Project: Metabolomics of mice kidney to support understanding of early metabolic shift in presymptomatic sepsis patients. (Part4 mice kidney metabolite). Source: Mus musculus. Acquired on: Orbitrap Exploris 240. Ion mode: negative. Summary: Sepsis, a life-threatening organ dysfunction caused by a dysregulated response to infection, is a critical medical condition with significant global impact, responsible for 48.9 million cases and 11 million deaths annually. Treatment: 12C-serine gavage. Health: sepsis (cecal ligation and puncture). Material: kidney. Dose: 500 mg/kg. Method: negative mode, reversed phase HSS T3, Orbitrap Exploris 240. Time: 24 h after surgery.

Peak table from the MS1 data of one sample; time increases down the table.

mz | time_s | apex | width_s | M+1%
231.087 | 364 | 1.3e5 | 3 | -
339.992 | 364 | 1.2e5 | 3 | -
430.231 | 364 | 9.0e4 | 3 | -
438.073 | 364 | 8.8e4 | 3 | -
375.968 | 364 | 8.6e4 | 3 | -
422.193 | 364 | 6.9e4 | 3 | -
171.012 | 365 | 1.3e5 | 3 | -
294.102 | 365 | 1.1e5 | 14 | -
448.137 | 365 | 8.6e4 | 4 | -
359.193 | 365 | 7.9e4 | 3 | -
335.135 | 365 | 7.8e4 | 4 | -
473.186 | 365 | 6.6e4 | 4 | -
378.038 | 365 | 6.5e4 | 3 | -
334.144 | 365 | 2.7e5 | 3 | -
410.149 | 365 | 2.5e5 | 3 | -
238.075 | 365 | 2.5e5 | 3 | -
212.002 | 365 | 2.2e5 | 3 | -
582.289 | 365 | 2.0e5 | 3 | -
202.108 | 365 | 1.4e5 | 7 | -
416.165 | 365 | 1.3e5 | 3 | -
770.416 | 365 | 1.2e5 | 3 | -
423.037 | 365 | 9.2e4 | 3 | -
302.172 | 366 | 4.9e5 | 3 | 13
444.196 | 366 | 4.7e5 | 3 | -
445.053 | 366 | 2.5e5 | 3 | -
331.061 | 366 | 1.2e5 | 3 | -
375.171 | 366 | 1.1e5 | 3 | -
387.188 | 366 | 1.0e5 | 3 | -
318.149 | 366 | 9.8e4 | 3 | -
684.331 | 366 | 7.9e4 | 3 | -
602.262 | 366 | 7.6e4 | 3 | -
487.253 | 366 | 7.1e4 | 3 | -
394.056 | 366 | 6.9e4 | 3 | -
374.078 | 367 | 4.3e5 | 3 | 13
269.067 | 367 | 3.8e5 | 3 | -
364.049 | 367 | 3.2e5 | 3 | -
459.319 | 367 | 2.2e5 | 2 | -
357.250 | 367 | 2.1e5 | 3 | -
354.021 | 367 | 1.8e5 | 3 | -
628.848 | 367 | 1.2e5 | 3 | 66
355.028 | 367 | 9.7e4 | 4 | -
343.149 | 367 | 9.6e4 | 5 | -
160.040 | 367 | 9.5e4 | 3 | -
329.081 | 367 | 9.0e4 | 6 | -
356.017 | 367 | 9.0e4 | 3 | -
319.052 | 367 | 7.5e4 | 3 | -
505.231 | 367 | 7.3e4 | 3 | -
548.208 | 367 | 7.2e4 | 4 | -
315.117 | 367 | 6.9e4 | 5 | -
558.236 | 367 | 6.8e4 | 5 | -
320.162 | 367 | 1.7e5 | 3 | -
674.342 | 367 | 1.3e5 | 3 | 66
485.147 | 367 | 1.0e5 | 3 | -
385.993 | 367 | 9.1e4 | 4 | -
599.818 | 367 | 7.0e4 | 2 | -
346.162 | 368 | 3.9e5 | 3 | 17
408.178 | 368 | 2.3e5 | 3 | 24
112.077 | 368 | 1.9e5 | 3 | -
406.050 | 368 | 1.7e5 | 3 | -
245.963 | 368 | 1.4e5 | 3 | -
300.989 | 368 | 1.3e5 | 3 | -
347.096 | 368 | 1.3e5 | 3 | -
255.991 | 368 | 1.2e5 | 3 | -
614.352 | 368 | 1.1e5 | 3 | -
224.054 | 368 | 1.0e5 | 3 | -
358.198 | 368 | 1.0e5 | 3 | -
281.939 | 368 | 9.8e4 | 3 | -
329.183 | 368 | 9.1e4 | 4 | -
396.021 | 368 | 8.8e4 | 3 | -
312.958 | 368 | 8.7e4 | 3 | -
394.198 | 368 | 7.3e4 | 4 | -
375.119 | 368 | 6.7e4 | 3 | -
276.981 | 369 | 4.7e5 | 4 | -
450.228 | 369 | 4.0e5 | 3 | -
287.010 | 369 | 3.8e5 | 3 | -
274.120 | 369 | 2.1e5 | 3 | -
74.025 | 369 | 2.0e5 | 3 | -
295.140 | 369 | 1.9e5 | 3 | -
256.080 | 369 | 1.7e5 | 3 | -
242.012 | 369 | 1.6e5 | 3 | -
214.089 | 369 | 1.5e5 | 3 | 18
278.978 | 369 | 1.4e5 | 4 | -
313.966 | 369 | 1.4e5 | 3 | -
275.023 | 369 | 1.2e5 | 3 | -
472.278 | 369 | 1.2e5 | 3 | -
283.015 | 369 | 1.1e5 | 3 | -
277.990 | 369 | 1.1e5 | 3 | -
288.019 | 369 | 1.1e5 | 4 | -
271.015 | 369 | 9.5e4 | 3 | -
170.082 | 369 | 9.5e4 | 3 | -
315.962 | 369 | 8.6e4 | 3 | -
300.193 | 369 | 3.8e5 | 3 | 17
385.257 | 369 | 2.8e5 | 3 | -
260.104 | 369 | 2.5e5 | 3 | -
349.013 | 369 | 2.2e5 | 3 | -
445.094 | 369 | 2.1e5 | 3 | -
642.322 | 369 | 2.0e5 | 3 | 34
774.354 | 369 | 2.0e5 | 3 | 59
348.005 | 369 | 1.9e5 | 3 | -
485.225 | 369 | 1.9e5 | 3 | 20
471.168 | 369 | 1.8e5 | 3 | 32
378.167 | 369 | 1.4e5 | 3 | -
179.046 | 369 | 1.4e5 | 3 | -
875.421 | 369 | 1.3e5 | 3 | 102
350.172 | 369 | 1.3e5 | 3 | -
271.070 | 369 | 1.0e5 | 3 | -
507.145 | 369 | 9.5e4 | 4 | 29
414.186 | 369 | 9.4e4 | 3 | -
398.187 | 369 | 9.3e4 | 3 | -
286.177 | 369 | 9.1e4 | 3 | -
364.188 | 369 | 8.6e4 | 3 | -
630.383 | 369 | 7.7e4 | 3 | -
552.782 | 370 | 2.6e5 | 3 | 49
459.319 | 370 | 2.1e5 | 2 | -
187.061 | 370 | 2.0e5 | 3 | -
318.167 | 370 | 1.8e5 | 3 | -
366.215 | 370 | 1.5e5 | 3 | -
128.035 | 370 | 9.6e4 | 4 | -
244.119 | 370 | 8.9e4 | 5 | -
394.162 | 370 | 7.1e4 | 3 | -
407.206 | 370 | 6.8e4 | 3 | -
297.144 | 370 | 6.5e4 | 3 | -
575.305 | 371 | 1.8e5 | 3 | -
162.023 | 371 | 1.1e5 | 3 | -
859.407 | 371 | 9.2e4 | 3 | 88
112.989 | 371 | 8.1e4 | 5 | -
380.031 | 371 | 3.8e5 | 3 | 17
509.213 | 371 | 3.3e5 | 3 | 19
117.056 | 371 | 3.1e5 | 3 | -
587.230 | 371 | 1.3e5 | 3 | -
536.233 | 371 | 1.0e5 | 3 | -
142.051 | 371 | 9.1e4 | 3 | -
173.082 | 371 | 8.3e4 | 6 | -
250.075 | 371 | 7.6e4 | 3 | -
359.194 | 371 | 7.3e4 | 4 | -
551.245 | 371 | 6.9e4 | 3 | -
424.207 | 371 | 6.7e4 | 5 | -
379.112 | 372 | 4.3e5 | 3 | -
364.036 | 372 | 3.5e5 | 3 | 28
224.042 | 372 | 3.1e5 | 3 | -
354.007 | 372 | 2.7e5 | 3 | -
370.002 | 372 | 2.5e5 | 3 | -
319.984 | 372 | 2.0e5 | 3 | -
212.093 | 372 | 1.6e5 | 5 | -
307.094 | 372 | 1.6e5 | 3 | -
359.974 | 372 | 1.5e5 | 3 | 37
389.984 | 372 | 1.5e5 | 3 | -
338.149 | 372 | 1.4e5 | 2 | -
432.235 | 372 | 1.2e5 | 2 | -
416.165 | 372 | 1.2e5 | 5 | 43
399.189 | 372 | 1.2e5 | 3 | -
335.034 | 372 | 9.8e4 | 3 | -
391.981 | 372 | 9.6e4 | 3 | -
466.207 | 372 | 9.2e4 | 3 | -
544.224 | 372 | 8.7e4 | 3 | -
325.005 | 372 | 8.6e4 | 3 | -
473.229 | 372 | 8.3e4 | 3 | -
356.004 | 372 | 8.2e4 | 3 | -
371.999 | 372 | 8.2e4 | 3 | -
197.043 | 372 | 7.9e4 | 3 | -
306.004 | 372 | 7.8e4 | 4 | -
333.107 | 372 | 7.5e4 | 3 | -
189.077 | 373 | 4.9e5 | 3 | 10
351.130 | 373 | 2.5e5 | 3 | -
691.817 | 373 | 2.4e5 | 3 | 65
274.986 | 373 | 1.6e5 | 3 | -
272.162 | 373 | 1.5e5 | 3 | -
259.130 | 373 | 1.5e5 | 3 | -
188.035 | 373 | 1.4e5 | 3 | -
360.178 | 373 | 1.2e5 | 3 | -
733.388 | 373 | 1.1e5 | 3 | 73
535.197 | 373 | 1.0e5 | 3 | -
254.928 | 373 | 1.0e5 | 3 | -
371.230 | 373 | 9.6e4 | 5 | -
389.223 | 373 | 9.1e4 | 2 | -
309.955 | 373 | 8.3e4 | 4 | -
470.226 | 373 | 3.9e5 | 3 | 25
99.045 | 373 | 2.4e5 | 3 | -
582.363 | 373 | 2.0e5 | 3 | -
388.173 | 373 | 1.9e5 | 3 | -
423.202 | 373 | 1.4e5 | 4 | -
392.183 | 373 | 1.3e5 | 3 | -
712.437 | 373 | 9.7e4 | 3 | -
135.902 | 374 | 3.7e5 | 9 | -
422.092 | 374 | 2.6e5 | 3 | -
501.218 | 374 | 2.2e5 | 3 | -
574.303 | 374 | 1.8e5 | 3 | -
227.894 | 374 | 1.2e5 | 9 | -
217.866 | 374 | 9.3e4 | 22 | -
229.874 | 374 | 9.0e4 | 23 | -
827.499 | 374 | 8.8e4 | 2 | -
450.149 | 374 | 8.1e4 | 3 | -
324.133 | 374 | 7.7e4 | 6 | -
450.220 | 374 | 6.5e4 | 3 | -
302.172 | 375 | 3.1e5 | 3 | 11
406.050 | 375 | 2.3e5 | 3 | -
330.167 | 375 | 2.3e5 | 5 | 15
400.134 | 375 | 2.2e5 | 3 | -
322.118 | 375 | 1.9e5 | 3 | -
215.869 | 375 | 1.5e5 | 9 | -
